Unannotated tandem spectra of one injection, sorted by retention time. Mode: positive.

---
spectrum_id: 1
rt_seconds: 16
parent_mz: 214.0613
mz: [214.061,196.115,196.046,195.781,195.064,187.980,173.043,162.001,155.032,154.061,143.997,136.064,129.141,126.057,93.045,90.055,84.961]
intensity: [100,2,2,2,2,2,3,3,3,2,1,4,2,2,3,6,5]

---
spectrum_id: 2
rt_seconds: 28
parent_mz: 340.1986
mz: [338.176,338.134,337.157,296.155,228.094,216.100,211.115,210.051,203.060,175.121,167.037,159.030,151.059,136.076,133.105,132.103,130.054,86.096]
intensity: [7,5,4,4,3,4,4,5,4,4,3,9,4,3,10,100,3,18]

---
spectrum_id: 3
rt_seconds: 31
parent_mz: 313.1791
mz: [311.290,296.118,294.105,276.092,265.255,250.147,248.101,247.241,183.083,182.083,165.055,154.047,147.044,136.077,132.102,123.045,119.051,114.055]
intensity: [12,12,18,6,11,6,9,7,19,100,29,6,7,64,53,15,5,8]

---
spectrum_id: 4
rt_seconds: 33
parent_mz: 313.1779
mz: [311.298,311.128,296.109,294.101,276.088,265.256,183.087,182.083,165.056,149.134,147.046,137.079,136.076,132.103,123.045,119.050,86.096,85.102]
intensity: [12,4,10,8,6,7,9,100,23,4,7,8,24,35,16,6,8,3]

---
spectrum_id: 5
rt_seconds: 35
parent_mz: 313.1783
mz: [311.299,296.114,294.114,266.260,265.253,247.245,183.088,183.062,182.084,166.058,165.056,147.047,137.082,136.076,132.103,123.045,97.064,86.097]
intensity: [10,14,3,4,7,4,12,3,100,7,48,7,11,34,35,9,3,9]

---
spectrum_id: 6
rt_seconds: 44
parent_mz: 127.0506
mz: [127.049,120.979,84.960]
intensity: [100,4,36]

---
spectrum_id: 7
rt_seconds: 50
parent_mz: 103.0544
mz: [103.054,85.090,84.079,79.018,77.039]
intensity: [100,5,5,6,4]

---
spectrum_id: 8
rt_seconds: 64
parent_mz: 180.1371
mz: [180.137,175.987,165.076,163.023,158.980,157.135,147.113,144.080,130.086,129.101,120.021,116.991,109.108,98.979,95.973,86.095,84.086]
intensity: [100,6,11,10,5,14,34,8,19,7,8,7,15,7,7,17,15]

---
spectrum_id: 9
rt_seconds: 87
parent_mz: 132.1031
mz: [132.103,86.096]
intensity: [85,100]

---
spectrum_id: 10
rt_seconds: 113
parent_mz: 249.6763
mz: [248.152,231.116,228.183,227.177,200.185,199.183,176.118,175.121,158.095,156.078,147.115,140.080,130.087,129.103,116.073,110.072,87.100,86.096]
intensity: [3,3,3,20,7,57,3,24,5,4,8,3,7,7,7,5,6,100]

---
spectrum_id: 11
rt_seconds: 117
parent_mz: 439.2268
mz: [439.224,437.214,396.157,389.695,356.145,355.177,354.678,354.174,267.112,239.116,227.105,215.141,199.109,171.115,143.120,129.103,110.073,86.097]
intensity: [23,5,5,5,6,8,20,100,7,4,9,16,7,29,15,4,12,6]

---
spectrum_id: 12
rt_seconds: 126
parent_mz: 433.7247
mz: [433.725,431.248,425.216,424.719,368.179,365.195,348.172,347.182,229.155,219.133,199.183,189.124,187.110,143.120,132.102,120.081,110.072,86.096]
intensity: [100,26,20,38,8,13,22,9,10,9,9,26,9,14,38,11,20,64]

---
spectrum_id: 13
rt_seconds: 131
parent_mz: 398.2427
mz: [398.242,396.211,384.192,299.216,298.215,285.159,250.139,229.157,228.181,227.177,227.107,200.185,199.183,199.110,175.121,169.099,141.103,86.096]
intensity: [68,6,10,5,22,27,8,7,14,99,7,10,100,5,18,6,9,80]

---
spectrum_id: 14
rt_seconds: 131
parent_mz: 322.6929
mz: [322.694,321.165,313.694,304.181,303.182,286.152,232.143,230.126,229.120,215.114,201.125,183.115,175.122,172.110,158.095,116.069,87.099,86.096]
intensity: [40,4,4,6,27,7,5,8,44,9,45,8,11,6,10,5,8,100]

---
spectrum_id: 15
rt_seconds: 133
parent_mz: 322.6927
mz: [322.693,304.180,303.179,286.154,232.143,230.126,229.120,215.116,202.130,201.125,175.121,158.094,157.136,129.103,120.081,116.069,87.098,86.096]
intensity: [50,11,24,5,6,5,44,8,4,38,6,8,6,7,5,4,5,100]

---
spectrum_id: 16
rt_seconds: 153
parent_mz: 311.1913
mz: [303.170,301.186,246.186,236.119,235.118,219.155,207.132,201.124,199.188,185.131,166.063,158.138,157.131,147.113,120.083,110.071,86.096,84.079]
intensity: [18,21,23,16,32,16,19,21,16,34,43,16,55,41,69,18,100,26]

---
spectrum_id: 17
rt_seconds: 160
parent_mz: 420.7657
mz: [420.767,419.232,397.209,308.183,307.682,300.161,284.126,256.132,228.182,227.177,218.152,199.182,155.083,143.119,136.076,129.103,120.080,86.096]
intensity: [17,17,11,21,87,14,34,11,11,51,15,65,22,12,13,13,23,100]

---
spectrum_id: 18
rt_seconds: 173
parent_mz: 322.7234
mz: [322.723,310.209,294.211,260.198,204.143,197.128,187.146,172.121,171.115,147.115,144.122,143.119,142.124,130.087,129.103,87.101,86.097,84.079]
intensity: [17,2,5,11,2,3,15,2,38,17,14,100,3,9,5,4,39,4]

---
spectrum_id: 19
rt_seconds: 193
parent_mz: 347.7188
mz: [346.206,337.695,330.185,292.216,282.168,251.149,223.158,203.135,202.117,188.119,178.135,169.129,146.114,132.104,130.087,120.081,110.072,86.097]
intensity: [15,12,12,33,14,40,27,15,15,11,41,15,13,28,12,24,34,100]

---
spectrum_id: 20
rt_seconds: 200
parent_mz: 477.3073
mz: [477.308,468.249,397.211,369.213,364.726,364.224,341.262,340.262,307.680,284.127,228.180,227.177,218.152,200.186,199.183,155.083,147.116,86.096]
intensity: [93,5,9,5,10,28,8,36,7,24,12,100,6,8,61,12,4,49]

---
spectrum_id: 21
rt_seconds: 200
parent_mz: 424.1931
mz: [424.190,422.268,422.174,405.181,304.171,303.173,277.121,227.176,207.115,196.136,191.119,181.102,180.104,159.092,129.109,124.077,120.080,86.095]
intensity: [11,7,5,5,11,100,8,8,10,5,5,10,64,4,4,6,13,18]

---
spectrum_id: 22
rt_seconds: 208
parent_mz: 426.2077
mz: [426.211,424.181,388.253,353.250,337.157,307.189,306.195,305.188,291.197,229.156,199.183,183.151,181.107,180.104,153.100,120.084,116.071,86.094]
intensity: [5,11,3,3,3,3,7,37,3,3,3,3,9,100,3,4,5,6]

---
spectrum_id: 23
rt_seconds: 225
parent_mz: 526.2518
mz: [526.248,523.975,523.370,279.236,240.137,229.153,173.128,159.096,151.063,150.059,136.080,133.034,132.104,129.101,120.079,110.073,104.052,86.096]
intensity: [8,8,11,15,6,6,6,11,8,100,6,20,7,9,7,6,9,15]

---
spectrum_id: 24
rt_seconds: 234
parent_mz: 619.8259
mz: [619.823,617.381,617.326,272.172,263.140,245.132,244.156,235.110,217.137,215.141,204.135,201.103,183.151,159.096,150.061,129.106,120.082,86.096]
intensity: [100,34,52,34,34,37,35,37,88,36,49,37,48,39,36,37,87,37]

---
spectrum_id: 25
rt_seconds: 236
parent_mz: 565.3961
mz: [565.396,563.338,563.303,563.268,562.794,562.313,484.301,419.227,367.166,340.155,229.123,175.120,159.093,158.094,143.119,136.078,132.075,86.096]
intensity: [100,4,4,2,2,3,9,2,3,2,3,8,4,3,2,3,3,5]

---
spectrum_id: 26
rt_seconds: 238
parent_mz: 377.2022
mz: [375.223,375.191,359.206,357.240,339.179,295.229,278.221,277.219,209.120,189.116,179.147,171.108,163.114,161.133,151.116,137.099,125.095,99.079]
intensity: [21,14,21,14,24,68,37,100,24,46,15,19,13,21,24,15,16,19]

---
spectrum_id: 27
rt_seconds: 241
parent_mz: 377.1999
mz: [375.193,361.170,326.216,295.228,292.145,284.143,278.218,277.217,189.122,179.144,163.115,161.132,159.119,152.994,151.113,109.105,99.081,95.085]
intensity: [19,11,11,93,11,11,13,100,14,21,12,13,13,10,59,14,43,15]

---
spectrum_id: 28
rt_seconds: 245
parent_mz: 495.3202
mz: [493.286,493.228,492.302,492.266,462.275,457.271,380.254,337.249,312.195,214.120,213.125,207.101,199.148,184.074,159.094,157.108,120.083,86.096]
intensity: [5,4,5,7,4,4,4,4,17,5,100,4,5,22,6,4,5,12]

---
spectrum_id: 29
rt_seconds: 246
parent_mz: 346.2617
mz: [346.262,329.183,327.178,311.219,309.214,295.227,291.196,286.137,275.197,232.155,214.089,196.091,186.096,157.098,155.110,120.083,117.038,84.089]
intensity: [100,10,19,12,12,8,9,9,10,10,27,8,17,8,13,14,59,9]

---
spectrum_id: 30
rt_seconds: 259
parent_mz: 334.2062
mz: [334.202,332.181,319.105,318.187,317.178,315.196,314.178,292.212,289.213,270.197,269.192,263.205,203.144,195.134,159.083,149.081,135.120,119.086]
intensity: [62,28,27,26,100,43,23,24,21,27,70,20,33,21,29,20,26,39]

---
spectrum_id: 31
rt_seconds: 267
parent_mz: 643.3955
mz: [643.391,640.358,546.850,432.249,412.259,357.253,296.199,244.168,227.176,213.116,212.108,201.125,200.107,187.145,173.132,143.119,127.085,86.096]
intensity: [55,38,57,24,22,22,32,47,26,29,27,28,24,21,26,25,22,100]

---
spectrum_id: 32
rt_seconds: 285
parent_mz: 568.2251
mz: [547.217,546.217,545.208,529.207,528.203,527.198,509.188,465.252,448.250,447.239,430.235,429.232,412.227,411.224,394.216,393.213,373.269,355.266]
intensity: [8,24,100,6,11,63,7,11,13,31,13,32,18,31,9,14,6,6]

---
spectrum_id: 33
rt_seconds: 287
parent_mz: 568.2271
mz: [566.377,547.215,546.222,545.209,528.202,527.200,509.192,465.260,448.253,447.243,430.229,429.236,412.232,411.222,394.217,393.214,373.281,86.094]
intensity: [7,5,14,100,8,50,7,10,7,28,7,26,8,42,7,16,4,4]

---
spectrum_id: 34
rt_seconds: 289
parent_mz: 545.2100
mz: [545.214,542.310,527.196,447.250,431.309,430.304,429.306,429.237,412.232,411.293,411.225,393.220,355.265,349.222,345.202,253.191,185.134,173.134]
intensity: [64,20,35,21,21,35,88,30,26,25,100,21,47,17,18,24,18,17]

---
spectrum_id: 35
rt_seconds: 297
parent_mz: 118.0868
mz: [118.088,100.109]
intensity: [100,10]

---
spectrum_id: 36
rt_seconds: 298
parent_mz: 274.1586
mz: [271.137,257.165,250.136,232.123,229.129,223.121,223.087,222.769,206.083,199.156,193.150,193.119,193.042,133.097,132.056,123.117,109.101,85.065]
intensity: [15,35,100,34,55,27,16,19,16,15,20,18,20,15,15,24,16,14]

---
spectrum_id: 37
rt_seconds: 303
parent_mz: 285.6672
mz: [272.159,263.154,260.150,251.141,242.138,235.088,233.132,224.126,221.084,215.118,206.115,203.089,197.114,191.106,184.090,160.068,151.115,133.103]
intensity: [53,22,22,54,44,7,34,100,10,30,21,7,9,11,7,7,7,7]

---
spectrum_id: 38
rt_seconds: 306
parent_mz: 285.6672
mz: [284.158,283.167,272.159,269.107,263.148,260.148,251.144,242.136,236.138,233.132,227.183,224.128,219.057,215.123,206.115,184.094,178.099,83.086]
intensity: [10,19,38,10,17,72,50,29,12,83,10,100,9,20,32,10,9,9]

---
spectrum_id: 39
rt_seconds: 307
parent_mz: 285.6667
mz: [272.154,263.159,260.149,251.882,251.144,245.143,242.138,233.133,231.083,225.137,224.125,215.122,206.118,197.107,191.104,186.091,171.119,160.125]
intensity: [42,16,52,10,37,16,56,47,10,11,100,48,33,18,11,17,12,11]

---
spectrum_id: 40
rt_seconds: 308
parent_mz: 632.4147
mz: [632.419,630.378,614.396,466.262,465.251,447.243,435.246,429.234,411.223,374.278,373.271,356.271,355.264,345.178,205.163,177.128,159.121,86.100]
intensity: [100,20,15,21,34,23,15,24,27,9,33,31,79,9,10,9,13,10]

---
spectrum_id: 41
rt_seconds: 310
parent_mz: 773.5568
mz: [773.547,632.414,392.289,391.288,374.282,373.275,356.270,355.265,348.264,347.261,337.254,330.251,329.250,255.212,247.172,175.150,161.132,135.117]
intensity: [19,8,10,18,24,79,16,51,26,85,7,32,100,30,7,10,12,9]

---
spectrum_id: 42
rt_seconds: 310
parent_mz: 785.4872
mz: [392.287,391.289,378.207,377.202,374.278,373.275,360.193,359.190,356.269,355.264,337.254,295.235,277.220,199.150,193.130,161.127,159.117,147.117]
intensity: [13,25,12,44,29,100,14,49,39,98,16,13,32,7,8,7,15,10]

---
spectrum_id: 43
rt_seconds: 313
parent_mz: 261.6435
mz: [260.121,259.144,251.096,250.135,249.814,249.147,243.174,241.130,232.126,223.119,214.118,208.111,195.105,193.040,191.105,186.089,185.077,184.099]
intensity: [5,13,6,61,8,5,5,100,53,36,14,5,5,6,8,5,7,5]

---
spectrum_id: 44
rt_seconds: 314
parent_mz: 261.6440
mz: [253.149,250.135,245.193,241.131,232.125,223.119,212.082,200.109,193.046,185.083,181.103,176.079,166.091,139.078,120.016,119.098,95.090,83.933]
intensity: [16,58,17,100,85,55,11,13,11,11,15,12,15,11,11,11,11,21]

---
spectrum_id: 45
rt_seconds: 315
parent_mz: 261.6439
mz: [250.138,241.131,240.127,232.127,228.116,224.124,223.116,218.081,214.118,211.151,200.110,195.108,191.104,184.095,179.109,162.065,119.085,97.098]
intensity: [17,100,9,49,16,26,31,10,16,9,9,10,11,9,9,10,19,10]

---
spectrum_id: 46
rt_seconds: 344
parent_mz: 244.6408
mz: [243.132,242.138,239.186,233.131,224.125,215.119,206.115,205.057,196.098,192.095,191.105,187.109,170.078,147.119,142.070,136.047,131.088,95.084]
intensity: [8,87,7,100,87,10,12,8,12,9,6,8,14,9,6,5,7,6]

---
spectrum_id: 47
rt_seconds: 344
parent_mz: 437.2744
mz: [435.279,435.232,435.186,428.203,427.193,410.183,409.224,409.184,400.236,356.274,355.264,353.200,335.190,299.145,275.201,247.167,211.154,165.056]
intensity: [16,16,8,12,18,10,8,20,13,12,100,8,20,8,10,9,8,9]

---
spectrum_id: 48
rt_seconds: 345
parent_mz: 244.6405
mz: [243.135,242.137,233.132,225.131,224.127,224.094,215.122,206.118,203.063,191.103,189.087,185.137,177.087,170.109,170.082,159.119,145.103,107.078]
intensity: [7,100,44,5,69,5,21,16,5,6,6,6,5,6,5,7,5,4]

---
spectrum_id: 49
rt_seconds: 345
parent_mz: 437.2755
mz: [437.276,428.277,428.195,427.182,418.352,409.254,409.175,401.760,400.241,374.285,356.274,355.263,335.186,273.196,247.173,241.126,227.182,145.105]
intensity: [22,15,15,14,12,14,14,14,13,13,25,100,24,16,18,14,15,15]

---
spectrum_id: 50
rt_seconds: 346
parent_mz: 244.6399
mz: [243.135,243.100,242.138,233.133,231.091,226.124,224.127,221.085,215.120,206.116,176.080,170.080,164.082,153.077,145.105,121.105,107.088,105.066]
intensity: [19,7,94,100,5,6,93,6,11,15,6,9,8,6,8,8,11,6]

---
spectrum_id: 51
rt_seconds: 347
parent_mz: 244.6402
mz: [242.138,233.133,224.125,215.121,207.060,206.119,205.089,198.092,183.090,179.089,170.080,169.071,164.082,156.061,119.088,91.057,81.070,79.055]
intensity: [100,62,54,8,4,6,5,5,5,5,16,6,6,4,5,4,7,4]

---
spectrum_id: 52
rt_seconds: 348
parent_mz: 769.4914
mz: [751.472,391.287,378.229,374.279,373.275,357.274,356.269,355.265,337.250,280.238,279.234,245.153,239.177,227.178,213.167,173.132,159.119,121.103]
intensity: [3,10,3,19,72,4,28,100,6,5,32,4,3,4,4,4,3,2]

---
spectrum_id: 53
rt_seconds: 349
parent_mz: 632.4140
mz: [632.419,630.417,630.377,623.411,569.240,484.740,465.251,429.265,428.278,427.798,400.283,373.279,357.264,356.274,355.265,255.107,193.125,183.110]
intensity: [37,23,16,20,19,16,48,15,22,18,16,33,17,52,100,14,16,18]

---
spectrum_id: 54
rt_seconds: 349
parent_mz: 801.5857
mz: [395.213,393.226,392.279,391.282,391.210,390.271,389.269,374.280,373.276,357.280,356.271,355.265,337.262,279.234,245.155,213.170,199.151,175.149]
intensity: [4,4,4,11,7,7,5,20,77,6,17,100,5,3,4,5,3,3]

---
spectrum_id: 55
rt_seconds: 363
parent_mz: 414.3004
mz: [414.300,412.300,412.249,397.307,358.285,357.272,337.739,335.228,271.234,271.210,159.118,149.137,147.119,139.118,123.118,121.101,119.083,81.067]
intensity: [100,17,16,19,15,36,16,16,18,14,14,23,23,16,18,26,16,14]

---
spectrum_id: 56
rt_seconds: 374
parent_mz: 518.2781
mz: [515.410,515.349,515.306,513.267,496.264,495.265,467.271,450.268,449.258,432.258,431.248,414.238,413.241,373.273,371.260,355.266,227.140,209.131]
intensity: [7,11,8,14,26,100,42,16,49,14,50,11,27,8,8,12,7,7]

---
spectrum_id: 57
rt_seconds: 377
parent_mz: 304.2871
mz: [304.291,287.200,286.280,269.267,268.264,245.068,243.099,216.189,216.057,209.192,183.175,165.062,164.079,107.085,95.087,93.067,90.054,81.073]
intensity: [100,6,12,7,8,6,6,6,8,13,5,8,7,6,9,7,6,7]

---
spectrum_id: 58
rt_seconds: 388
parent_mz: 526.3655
mz: [524.342,523.293,505.333,385.353,367.336,295.228,283.246,279.236,187.152,161.134,159.120,147.114,143.025,142.027,135.119,133.107,114.068,86.097]
intensity: [6,9,5,10,20,5,6,9,6,11,8,5,6,100,9,6,9,6]

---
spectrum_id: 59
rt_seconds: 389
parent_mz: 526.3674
mz: [523.361,461.191,385.343,377.270,368.342,367.339,285.270,283.250,255.217,195.139,189.166,161.138,147.115,143.030,142.027,127.114,119.090,109.105]
intensity: [7,8,20,5,8,26,5,7,5,6,5,8,5,9,100,6,7,5]

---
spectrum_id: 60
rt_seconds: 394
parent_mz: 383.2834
mz: [381.251,363.257,347.256,345.244,339.134,329.246,287.234,287.176,213.039,199.151,195.144,187.150,177.132,159.120,145.103,135.119,130.085,121.100]
intensity: [100,66,53,53,56,56,53,52,82,51,54,96,71,81,52,54,49,49]

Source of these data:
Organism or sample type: Mus musculus
Mass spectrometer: maXis
Material: feces
Strain: C57Bl/6
Extract: ethanol-water (9:1)
Health: obese, CD8KO
Antibiotics: none
Genotype: Cd8a knockout
Treatment: high-fat diet
Time: 11 months
Method: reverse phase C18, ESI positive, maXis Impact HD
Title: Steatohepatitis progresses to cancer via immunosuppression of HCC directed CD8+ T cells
